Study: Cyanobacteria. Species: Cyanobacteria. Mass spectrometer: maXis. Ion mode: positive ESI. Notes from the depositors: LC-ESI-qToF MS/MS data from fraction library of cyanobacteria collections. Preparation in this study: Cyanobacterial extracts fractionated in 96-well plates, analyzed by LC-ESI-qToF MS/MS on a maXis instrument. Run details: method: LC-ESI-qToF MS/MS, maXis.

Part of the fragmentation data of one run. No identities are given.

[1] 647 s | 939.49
m/z (Th) | 939.59 | 522.60 | 226.95 | 569.38 | 523.60 | 362.93 | 430.91 | 570.38 | 636.88 | 702.85 | 869.94 | 939.73 | 520.59 | 62.27
intensity | 100 | 16 | 15 | 7 | 6 | 4 | 4 | 4 | 3 | 3 | 3 | 3 | 3 | 3

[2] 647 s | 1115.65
m/z (Th) | 569.38 | 570.38 | 226.95 | 571.39 | 441.29 | 430.91 | 587.39 | 457.25 | 566.88 | 355.07 | 362.92 | 801.38 | 860.94 | 158.97
intensity | 100 | 27 | 19 | 10 | 8 | 8 | 8 | 8 | 6 | 5 | 5 | 5 | 5 | 5

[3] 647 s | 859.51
m/z (Th) | 441.30 | 442.30 | 226.96 | 441.36 | 158.96 | 388.86 | 527.29 | 438.50 | 439.50 | 542.84 | 508.59 | 265.38 | 682.59 | 344.43
intensity | 100 | 33 | 31 | 11 | 10 | 9 | 9 | 9 | 9 | 7 | 7 | 7 | 7 | 7

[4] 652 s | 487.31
m/z (Th) | 487.36 | 487.43 | 285.81 | 216.93 | 58.87 | 217.10 | 352.90 | 352.82 | 218.92 | 158.97 | 487.70 | 424.61 | 226.95 | 283.06
intensity | 100 | 10 | 9 | 9 | 9 | 8 | 8 | 8 | 7 | 7 | 7 | 7 | 7 | 7

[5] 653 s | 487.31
m/z (Th) | 487.37 | 485.35 | 444.31 | 226.95 | 373.16 | 391.90 | 280.38 | 485.24 | 453.79 | 417.94 | 485.52 | 172.12 | 193.58 | 484.28
intensity | 100 | 9 | 7 | 6 | 6 | 6 | 6 | 6 | 6 | 6 | 6 | 6 | 6 | 6

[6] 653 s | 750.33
m/z (Th) | 709.38 | 711.38 | 710.39 | 226.95 | 747.85 | 441.30 | 746.85 | 712.38 | 695.36 | 750.52 | 447.91 | 724.39 | 693.35 | 481.23
intensity | 100 | 53 | 47 | 17 | 16 | 13 | 13 | 12 | 10 | 9 | 9 | 8 | 8 | 7

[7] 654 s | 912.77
m/z (Th) | 494.57 | 495.56 | 226.95 | 158.97 | 909.55 | 631.25 | 910.53 | 912.53 | 442.30 | 587.26 | 582.21 | 299.96 | 909.65 | 613.24
intensity | 100 | 29 | 20 | 14 | 12 | 9 | 9 | 8 | 8 | 8 | 7 | 7 | 7 | 7

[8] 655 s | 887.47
m/z (Th) | 887.57 | 609.27 | 466.53 | 539.25 | 610.28 | 549.25 | 608.26 | 226.96 | 467.54 | 591.27 | 441.30 | 559.23 | 362.92 | 550.25
intensity | 100 | 58 | 56 | 38 | 35 | 32 | 29 | 28 | 25 | 22 | 20 | 19 | 16 | 15

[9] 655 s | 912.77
m/z (Th) | 494.57 | 226.96 | 362.93 | 910.54 | 555.23 | 495.57 | 301.17 | 909.56 | 613.26 | 581.23 | 184.89 | 441.30 | 496.57 | 460.24
intensity | 100 | 26 | 18 | 15 | 14 | 13 | 10 | 10 | 10 | 9 | 9 | 9 | 9 | 7

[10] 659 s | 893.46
m/z (Th) | 539.24 | 893.55 | 540.25 | 226.95 | 541.24 | 889.58 | 615.25 | 538.23 | 543.24 | 890.56 | 550.26 | 611.28 | 570.27 | 362.93
intensity | 100 | 37 | 30 | 10 | 9 | 7 | 7 | 5 | 5 | 5 | 4 | 4 | 4 | 4

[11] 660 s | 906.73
m/z (Th) | 226.95 | 903.57 | 631.25 | 362.93 | 494.57 | 634.87 | 904.54 | 770.85 | 702.87 | 838.84 | 537.22 | 498.91 | 555.21 | 442.30
intensity | 100 | 31 | 24 | 22 | 19 | 18 | 12 | 12 | 12 | 12 | 11 | 10 | 10 | 10

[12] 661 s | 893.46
m/z (Th) | 539.24 | 540.24 | 893.56 | 541.25 | 615.26 | 226.95 | 889.58 | 570.25 | 551.25 | 216.92 | 430.90 | 538.24 | 893.67 | 313.29
intensity | 100 | 66 | 47 | 15 | 12 | 10 | 8 | 6 | 6 | 6 | 5 | 5 | 5 | 4

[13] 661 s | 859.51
m/z (Th) | 441.30 | 442.30 | 438.50 | 226.95 | 158.96 | 315.16 | 442.18 | 443.31 | 318.52 | 135.01 | 317.19 | 175.00 | 441.19 | 555.24
intensity | 100 | 35 | 17 | 11 | 6 | 5 | 5 | 4 | 3 | 3 | 3 | 3 | 3 | 3

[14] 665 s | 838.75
m/z (Th) | 226.95 | 566.89 | 430.91 | 634.88 | 362.93 | 294.94 | 702.87 | 770.85 | 424.47 | 476.40 | 772.88 | 158.97 | 595.78 | 498.90
intensity | 100 | 20 | 18 | 17 | 15 | 10 | 10 | 8 | 7 | 7 | 6 | 6 | 6 | 6

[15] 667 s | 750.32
m/z (Th) | 709.38 | 711.38 | 710.38 | 712.38 | 750.41 | 713.39 | 226.95 | 693.35 | 747.85 | 746.85 | 694.35 | 695.35 | 708.74 | 430.92
intensity | 100 | 53 | 40 | 21 | 4 | 4 | 3 | 2 | 2 | 2 | 2 | 2 | 1 | 1

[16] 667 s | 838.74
m/z (Th) | 226.95 | 158.97 | 362.92 | 702.87 | 430.91 | 566.89 | 634.88 | 838.81 | 838.65 | 388.84 | 294.94 | 538.44 | 441.30 | 636.88
intensity | 100 | 38 | 32 | 31 | 30 | 24 | 19 | 16 | 14 | 13 | 12 | 12 | 12 | 12

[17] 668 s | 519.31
m/z (Th) | 519.37 | 516.52 | 270.32 | 517.38 | 516.35 | 441.30 | 180.99 | 226.95 | 260.20 | 351.17 | 407.24 | 519.32 | 516.42 | 307.42
intensity | 100 | 44 | 27 | 25 | 24 | 24 | 17 | 17 | 17 | 17 | 16 | 16 | 16 | 15

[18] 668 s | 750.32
m/z (Th) | 709.38 | 711.38 | 710.38 | 712.38 | 713.39 | 693.35 | 226.96 | 746.85 | 750.40 | 694.35 | 158.96
intensity | 100 | 52 | 41 | 13 | 4 | 4 | 3 | 3 | 3 | 1 | 1

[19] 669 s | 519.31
m/z (Th) | 519.36 | 270.32 | 517.37 | 226.96 | 330.84 | 441.30 | 517.53 | 227.20 | 516.51 | 320.33 | 517.45 | 252.48 | 334.86 | 449.00
intensity | 100 | 36 | 33 | 29 | 26 | 25 | 24 | 21 | 20 | 18 | 16 | 15 | 15 | 15

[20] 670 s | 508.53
m/z (Th) | 508.58 | 441.30 | 506.57 | 508.37 | 209.10 | 438.80 | 440.17 | 214.09 | 254.28 | 395.36 | 411.04 | 452.79 | 506.44 | 508.69
intensity | 100 | 32 | 10 | 7 | 7 | 7 | 7 | 6 | 6 | 6 | 6 | 6 | 6 | 6

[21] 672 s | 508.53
m/z (Th) | 508.58 | 441.30 | 419.35 | 371.15 | 226.96 | 506.48 | 184.89 | 156.86 | 506.56 | 167.01 | 439.15 | 467.35 | 69.75 | 457.25
intensity | 100 | 21 | 9 | 9 | 7 | 7 | 7 | 6 | 6 | 6 | 6 | 6 | 6 | 6

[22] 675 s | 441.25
m/z (Th) | 441.30 | 438.50 | 439.51 | 374.86 | 164.84 | 320.87 | 436.31 | 170.67 | 226.25 | 372.96 | 435.71 | 213.00 | 441.40 | 187.12
intensity | 100 | 80 | 55 | 10 | 9 | 9 | 9 | 8 | 8 | 8 | 8 | 7 | 7 | 7

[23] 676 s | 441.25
m/z (Th) | 441.30 | 438.50 | 439.51 | 371.16 | 378.78 | 239.93 | 215.11 | 414.28 | 430.98 | 315.16 | 316.16 | 439.38 | 262.89 | 364.65
intensity | 100 | 84 | 34 | 7 | 7 | 6 | 6 | 6 | 6 | 5 | 5 | 5 | 5 | 5

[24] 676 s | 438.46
m/z (Th) | 438.50 | 301.17 | 389.18 | 283.95 | 438.80 | 436.22 | 253.88 | 371.17 | 214.26 | 436.27 | 358.15 | 250.15 | 438.41 | 355.71
intensity | 100 | 8 | 8 | 8 | 7 | 6 | 6 | 6 | 6 | 6 | 6 | 6 | 6 | 6

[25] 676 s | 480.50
m/z (Th) | 480.55 | 441.30 | 442.30 | 480.37 | 441.24 | 443.31 | 226.94 | 270.31 | 400.91 | 477.32 | 316.15 | 478.03 | 190.17 | 478.43
intensity | 100 | 29 | 14 | 13 | 10 | 9 | 7 | 7 | 7 | 7 | 7 | 7 | 6 | 6

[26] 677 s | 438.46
m/z (Th) | 438.51 | 371.16 | 158.97 | 378.83 | 438.27 | 436.37 | 313.19 | 207.21 | 215.26 | 354.62 | 301.18 | 438.80 | 252.59 | 136.71
intensity | 100 | 3 | 3 | 3 | 2 | 2 | 2 | 2 | 2 | 2 | 2 | 2 | 2 | 2

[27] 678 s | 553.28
m/z (Th) | 497.28 | 498.29 | 499.28 | 441.22 | 243.13 | 226.95 | 430.60 | 263.10 | 265.14 | 416.97 | 550.63 | 210.13 | 441.30 | 158.97
intensity | 100 | 28 | 17 | 13 | 12 | 10 | 10 | 9 | 9 | 9 | 9 | 8 | 8 | 8

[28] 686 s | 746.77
m/z (Th) | 709.38 | 710.38 | 711.38 | 746.84 | 226.95 | 693.35 | 494.56 | 694.36 | 158.96 | 430.91 | 153.05 | 389.85 | 327.19 | 395.38
intensity | 100 | 30 | 14 | 12 | 7 | 5 | 5 | 5 | 5 | 4 | 4 | 4 | 3 | 3

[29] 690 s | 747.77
m/z (Th) | 709.38 | 710.38 | 711.38 | 747.85 | 226.95 | 712.37 | 494.57 | 244.01 | 661.43 | 263.16 | 200.95 | 543.74 | 158.97 | 653.34
intensity | 100 | 30 | 29 | 22 | 18 | 8 | 7 | 7 | 6 | 6 | 6 | 6 | 6 | 6

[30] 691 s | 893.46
m/z (Th) | 539.24 | 893.56 | 540.25 | 889.58 | 610.27 | 611.27 | 541.25 | 890.58 | 615.26 | 538.24 | 612.28 | 616.26 | 891.57 | 438.49
intensity | 100 | 55 | 36 | 19 | 18 | 13 | 10 | 8 | 7 | 5 | 4 | 3 | 3 | 3

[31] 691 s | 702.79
m/z (Th) | 226.95 | 430.91 | 362.93 | 158.96 | 566.89 | 498.90 | 499.92 | 294.94 | 362.96 | 700.00 | 175.07 | 363.93 | 569.38 | 294.86
intensity | 100 | 57 | 37 | 31 | 30 | 22 | 14 | 14 | 12 | 11 | 10 | 9 | 9 | 9

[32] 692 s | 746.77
m/z (Th) | 709.38 | 746.84 | 710.38 | 711.39 | 744.83 | 226.96 | 693.35 | 158.96 | 641.87 | 340.25 | 343.21 | 618.77 | 709.48 | 107.97
intensity | 100 | 35 | 32 | 23 | 16 | 14 | 14 | 12 | 9 | 9 | 8 | 8 | 8 | 8

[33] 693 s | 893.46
m/z (Th) | 539.24 | 540.25 | 893.55 | 889.58 | 610.28 | 611.27 | 890.57 | 615.25 | 541.25 | 551.26 | 612.28 | 891.58 | 888.58 | 226.95
intensity | 100 | 38 | 35 | 27 | 14 | 9 | 9 | 6 | 6 | 6 | 6 | 4 | 4 | 3

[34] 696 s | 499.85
m/z (Th) | 226.95 | 496.57 | 362.93 | 158.96 | 364.94 | 106.75 | 497.41 | 90.98 | 361.24 | 166.09 | 244.96 | 185.84 | 204.26 | 252.87
intensity | 100 | 31 | 30 | 30 | 16 | 11 | 9 | 9 | 8 | 8 | 8 | 7 | 7 | 7

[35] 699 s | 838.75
m/z (Th) | 226.95 | 702.87 | 566.89 | 158.96 | 362.93 | 634.88 | 498.90 | 770.85 | 294.94 | 838.83 | 431.92 | 227.96 | 161.83 | 136.12
intensity | 100 | 56 | 34 | 29 | 20 | 19 | 18 | 15 | 12 | 12 | 12 | 10 | 9 | 8

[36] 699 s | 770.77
m/z (Th) | 226.95 | 498.91 | 430.92 | 362.93 | 566.89 | 158.97 | 634.88 | 431.92 | 770.84 | 227.96 | 646.78 | 768.06 | 222.15 | 364.93
intensity | 100 | 42 | 36 | 34 | 29 | 23 | 15 | 14 | 11 | 10 | 9 | 9 | 8 | 8

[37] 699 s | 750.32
m/z (Th) | 709.38 | 711.38 | 226.95 | 158.97 | 747.84 | 712.39 | 746.84 | 710.39 | 750.52 | 362.93 | 456.85 | 430.91 | 746.53 | 474.73
intensity | 100 | 57 | 27 | 26 | 26 | 21 | 21 | 20 | 14 | 11 | 10 | 10 | 10 | 9

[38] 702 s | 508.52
m/z (Th) | 508.58 | 256.27 | 158.96 | 226.95 | 331.65 | 441.29 | 356.39 | 489.80 | 453.77 | 496.26 | 222.49 | 284.34 | 207.59 | 506.56
intensity | 100 | 14 | 9 | 7 | 7 | 7 | 6 | 6 | 5 | 5 | 5 | 5 | 5 | 4

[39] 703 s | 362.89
m/z (Th) | 226.95 | 158.97 | 360.23 | 361.23 | 361.14 | 363.24 | 363.21 | 216.12 | 158.67 | 295.17 | 281.22 | 363.18 | 227.95 | 87.77
intensity | 100 | 60 | 8 | 5 | 4 | 4 | 4 | 4 | 3 | 3 | 3 | 3 | 3 | 3

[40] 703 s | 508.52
m/z (Th) | 508.58 | 441.30 | 256.26 | 506.48 | 226.96 | 220.31 | 284.29 | 292.80 | 406.80 | 506.41 | 257.27 | 254.26 | 506.57 | 435.40
intensity | 100 | 12 | 10 | 8 | 7 | 7 | 6 | 6 | 6 | 6 | 6 | 5 | 5 | 5

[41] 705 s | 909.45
m/z (Th) | 909.55 | 631.25 | 555.23 | 226.95 | 537.22 | 538.23 | 556.24 | 494.56 | 632.25 | 613.24 | 587.26 | 770.85 | 430.92 | 634.87
intensity | 100 | 64 | 53 | 53 | 51 | 29 | 27 | 27 | 24 | 23 | 23 | 21 | 19 | 19

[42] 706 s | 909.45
m/z (Th) | 909.55 | 631.25 | 226.95 | 555.24 | 494.56 | 537.22 | 587.26 | 588.27 | 702.85 | 581.22 | 556.24 | 430.92 | 495.58 | 634.88
intensity | 100 | 78 | 72 | 54 | 38 | 33 | 30 | 27 | 24 | 24 | 20 | 20 | 18 | 18

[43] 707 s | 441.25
m/z (Th) | 441.30 | 438.51 | 439.51 | 226.95 | 285.31 | 133.20 | 402.77 | 125.13 | 436.21 | 315.14 | 427.33 | 439.42 | 370.94 | 371.17
intensity | 100 | 52 | 30 | 8 | 8 | 7 | 7 | 7 | 7 | 7 | 7 | 7 | 6 | 6

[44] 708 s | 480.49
m/z (Th) | 480.55 | 441.29 | 256.26 | 227.13 | 333.14 | 380.73 | 158.97 | 421.18 | 180.33 | 371.80 | 370.95 | 478.74 | 314.40 | 221.29
intensity | 100 | 30 | 14 | 9 | 9 | 9 | 9 | 8 | 7 | 7 | 7 | 7 | 7 | 6

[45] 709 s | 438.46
m/z (Th) | 438.51 | 371.16 | 438.25 | 438.29 | 185.68 | 404.36 | 273.12 | 369.10 | 436.75 | 279.25 | 305.00 | 135.00 | 436.32 | 438.78
intensity | 100 | 6 | 4 | 3 | 3 | 3 | 3 | 3 | 3 | 3 | 3 | 3 | 3 | 3

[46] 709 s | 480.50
m/z (Th) | 480.55 | 480.52 | 441.30 | 200.06 | 442.30 | 281.00 | 252.89 | 256.26 | 228.24 | 284.30 | 345.20 | 478.39 | 383.04 | 452.18
intensity | 100 | 52 | 38 | 8 | 8 | 7 | 7 | 7 | 7 | 6 | 6 | 6 | 6 | 6

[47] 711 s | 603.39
m/z (Th) | 603.46 | 226.95 | 274.19 | 601.45 | 430.91 | 235.13 | 362.93 | 234.15 | 498.93 | 158.96 | 235.16 | 601.52 | 301.29 | 295.93
intensity | 100 | 29 | 26 | 24 | 22 | 21 | 21 | 20 | 17 | 16 | 14 | 14 | 10 | 9

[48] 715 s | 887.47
m/z (Th) | 887.57 | 609.27 | 610.27 | 549.25 | 539.24 | 591.26 | 550.25 | 608.26 | 611.28 | 536.24 | 226.95 | 592.26 | 533.25 | 551.26
intensity | 100 | 43 | 13 | 7 | 5 | 5 | 4 | 4 | 4 | 2 | 2 | 1 | 1 | 1

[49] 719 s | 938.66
m/z (Th) | 226.95 | 430.91 | 634.88 | 522.60 | 362.92 | 539.24 | 566.89 | 489.81 | 159.00 | 624.84 | 661.23 | 463.33 | 568.23 | 661.29
intensity | 100 | 30 | 20 | 18 | 18 | 16 | 14 | 13 | 11 | 11 | 11 | 11 | 11 | 11

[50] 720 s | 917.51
m/z (Th) | 917.61 | 226.95 | 362.93 | 639.31 | 430.92 | 495.57 | 565.27 | 592.26 | 640.32 | 623.25 | 460.23 | 496.58 | 498.91 | 566.29
intensity | 100 | 46 | 36 | 29 | 23 | 23 | 19 | 14 | 14 | 12 | 12 | 11 | 10 | 10

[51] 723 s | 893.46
m/z (Th) | 539.24 | 893.56 | 540.24 | 541.24 | 610.28 | 889.58 | 611.28 | 615.26 | 890.57 | 609.27 | 538.24 | 550.25 | 612.27 | 583.23
intensity | 100 | 39 | 32 | 10 | 6 | 6 | 6 | 5 | 4 | 3 | 3 | 3 | 3 | 3

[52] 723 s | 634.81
m/z (Th) | 226.95 | 430.92 | 362.93 | 158.97 | 498.90 | 294.94 | 510.56 | 570.39 | 205.13 | 305.19 | 310.86 | 499.93 | 569.36 | 185.81
intensity | 100 | 74 | 60 | 40 | 29 | 20 | 13 | 12 | 11 | 11 | 10 | 10 | 10 | 10

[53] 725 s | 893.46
m/z (Th) | 539.24 | 893.56 | 540.25 | 541.25 | 611.28 | 610.27 | 889.57 | 615.26 | 538.24 | 226.95 | 614.25 | 583.24 | 609.28 | 616.26
intensity | 100 | 44 | 34 | 11 | 7 | 7 | 7 | 6 | 5 | 4 | 3 | 3 | 3 | 3

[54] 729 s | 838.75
m/z (Th) | 226.95 | 566.89 | 702.87 | 430.91 | 498.90 | 634.88 | 362.93 | 770.85 | 158.97 | 703.87 | 227.95 | 294.94 | 567.91 | 129.25
intensity | 100 | 82 | 54 | 48 | 37 | 32 | 22 | 19 | 18 | 13 | 11 | 8 | 7 | 7

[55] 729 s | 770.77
m/z (Th) | 226.95 | 566.89 | 498.90 | 158.96 | 362.92 | 430.92 | 227.95 | 702.85 | 635.89 | 728.47 | 499.91 | 174.94 | 500.91 | 634.87
intensity | 100 | 52 | 51 | 41 | 27 | 24 | 22 | 13 | 10 | 10 | 9 | 8 | 8 | 8

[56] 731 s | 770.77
m/z (Th) | 226.95 | 498.90 | 430.92 | 566.89 | 634.87 | 362.93 | 158.96 | 499.91 | 294.94 | 702.87 | 567.89 | 363.93 | 431.92 | 770.85
intensity | 100 | 99 | 86 | 61 | 45 | 33 | 28 | 18 | 15 | 14 | 13 | 11 | 11 | 11

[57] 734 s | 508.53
m/z (Th) | 508.58 | 441.29 | 371.17 | 453.83 | 478.54 | 221.93 | 446.25 | 508.49 | 256.30 | 212.18 | 340.55 | 131.32 | 451.79 | 508.43
intensity | 100 | 12 | 8 | 7 | 6 | 5 | 5 | 5 | 5 | 5 | 5 | 4 | 4 | 4

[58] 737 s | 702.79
m/z (Th) | 430.91 | 226.95 | 158.96 | 362.92 | 498.90 | 227.95 | 431.91 | 228.95 | 90.99 | 159.96 | 566.89 | 90.98 | 700.33 | 85.23
intensity | 100 | 92 | 54 | 42 | 33 | 13 | 13 | 11 | 10 | 9 | 9 | 9 | 8 | 8

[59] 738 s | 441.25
m/z (Th) | 441.30 | 439.51 | 438.51 | 368.79 | 133.08 | 146.96 | 400.20 | 268.30 | 173.08 | 143.03 | 363.21 | 441.35 | 226.95 | 344.74
intensity | 100 | 25 | 25 | 10 | 8 | 8 | 8 | 8 | 8 | 7 | 7 | 7 | 6 | 6

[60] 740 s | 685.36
m/z (Th) | 685.44 | 226.95 | 158.97 | 331.17 | 388.87 | 513.65 | 471.61 | 235.14 | 398.84 | 429.10 | 685.59 | 553.32 | 617.59 | 682.64
intensity | 100 | 6 | 3 | 3 | 3 | 3 | 2 | 2 | 2 | 2 | 2 | 2 | 2 | 2

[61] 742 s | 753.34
m/z (Th) | 685.44 | 686.43 | 711.38 | 709.38 | 710.39 | 430.92 | 712.37 | 751.65 | 687.44 | 226.95 | 362.92 | 200.95 | 447.90 | 294.95
intensity | 100 | 40 | 25 | 22 | 20 | 17 | 16 | 15 | 14 | 13 | 12 | 10 | 9 | 9

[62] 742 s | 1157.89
m/z (Th) | 494.57 | 495.57 | 226.95 | 496.58 | 420.90 | 362.93 | 1158.01 | 292.03 | 708.77 | 876.94 | 292.97 | 362.98 | 790.71 | 571.23
intensity | 100 | 37 | 16 | 11 | 8 | 8 | 7 | 7 | 7 | 6 | 6 | 6 | 6 | 6

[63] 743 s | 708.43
m/z (Th) | 708.51 | 663.45 | 495.26 | 664.46 | 551.33 | 226.95 | 665.46 | 552.33 | 607.39 | 496.27 | 608.41 | 439.21 | 498.90 | 566.89
intensity | 100 | 54 | 30 | 26 | 19 | 13 | 12 | 11 | 9 | 9 | 8 | 7 | 5 | 5

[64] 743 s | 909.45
m/z (Th) | 226.95 | 909.54 | 498.90 | 631.25 | 702.86 | 158.97 | 537.23 | 555.24 | 362.93 | 581.21 | 770.84 | 632.25 | 430.92 | 587.27
intensity | 100 | 51 | 45 | 42 | 30 | 30 | 29 | 23 | 20 | 20 | 20 | 20 | 17 | 16

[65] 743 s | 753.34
m/z (Th) | 685.44 | 686.44 | 753.42 | 687.44 | 226.95 | 710.38 | 711.38 | 688.44 | 751.64 | 751.46 | 709.37 | 238.96 | 750.52 | 243.94
intensity | 100 | 40 | 36 | 34 | 26 | 21 | 17 | 16 | 14 | 13 | 13 | 12 | 11 | 11

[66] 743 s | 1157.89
m/z (Th) | 494.57 | 495.57 | 226.95 | 496.57 | 498.91 | 540.25 | 158.96 | 1158.01 | 362.93 | 430.92 | 497.58 | 720.62 | 1157.75 | 75.80
intensity | 100 | 30 | 16 | 10 | 9 | 6 | 6 | 6 | 6 | 6 | 5 | 5 | 5 | 4

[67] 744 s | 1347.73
m/z (Th) | 685.43 | 686.44 | 687.44 | 1347.88 | 226.95 | 362.93 | 770.85 | 1235.18 | 894.54 | 703.42 | 688.45 | 1092.91 | 1182.19 | 805.32
intensity | 100 | 57 | 18 | 17 | 9 | 9 | 7 | 6 | 6 | 5 | 5 | 5 | 5 | 5

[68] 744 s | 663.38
m/z (Th) | 663.45 | 495.26 | 439.20 | 607.39 | 496.27 | 661.47 | 551.32 | 383.14 | 510.55 | 158.96 | 313.28 | 430.91 | 524.92 | 552.32
intensity | 100 | 72 | 43 | 36 | 29 | 24 | 20 | 20 | 18 | 15 | 14 | 13 | 13 | 13

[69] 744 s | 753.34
m/z (Th) | 685.43 | 686.44 | 709.39 | 226.95 | 753.42 | 710.38 | 644.42 | 749.50 | 158.97 | 696.53 | 567.96 | 270.92 | 268.96 | 558.86
intensity | 100 | 76 | 29 | 20 | 20 | 16 | 14 | 13 | 13 | 12 | 10 | 10 | 10 | 10

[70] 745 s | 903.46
m/z (Th) | 226.95 | 901.60 | 770.84 | 498.90 | 430.92 | 623.29 | 362.93 | 634.87 | 903.55 | 838.83 | 702.86 | 566.88 | 241.15 | 158.97
intensity | 100 | 39 | 26 | 25 | 23 | 23 | 22 | 20 | 19 | 18 | 16 | 15 | 15 | 14

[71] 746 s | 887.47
m/z (Th) | 887.57 | 609.27 | 539.24 | 610.27 | 226.95 | 549.25 | 885.55 | 608.26 | 550.25 | 591.26 | 612.28 | 611.28 | 536.24 | 158.97
intensity | 100 | 85 | 70 | 66 | 42 | 38 | 35 | 26 | 20 | 19 | 18 | 18 | 15 | 14

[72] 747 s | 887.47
m/z (Th) | 887.56 | 609.27 | 539.24 | 610.27 | 549.25 | 226.95 | 592.26 | 608.26 | 550.25 | 885.55 | 362.93 | 532.24 | 536.24 | 885.67
intensity | 100 | 98 | 39 | 32 | 28 | 17 | 14 | 14 | 13 | 13 | 11 | 9 | 9 | 9

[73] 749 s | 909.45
m/z (Th) | 226.95 | 634.88 | 494.56 | 362.93 | 909.54 | 770.85 | 158.96 | 631.25 | 430.91 | 498.90 | 495.57 | 537.23 | 566.89 | 632.26
intensity | 100 | 47 | 39 | 25 | 22 | 22 | 22 | 21 | 19 | 18 | 16 | 16 | 14 | 14

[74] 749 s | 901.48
m/z (Th) | 226.95 | 901.58 | 623.29 | 362.93 | 158.97 | 566.89 | 606.28 | 294.94 | 575.26 | 430.92 | 663.29 | 702.88 | 625.27 | 634.87
intensity | 100 | 59 | 44 | 42 | 34 | 24 | 22 | 21 | 21 | 19 | 19 | 17 | 17 | 16
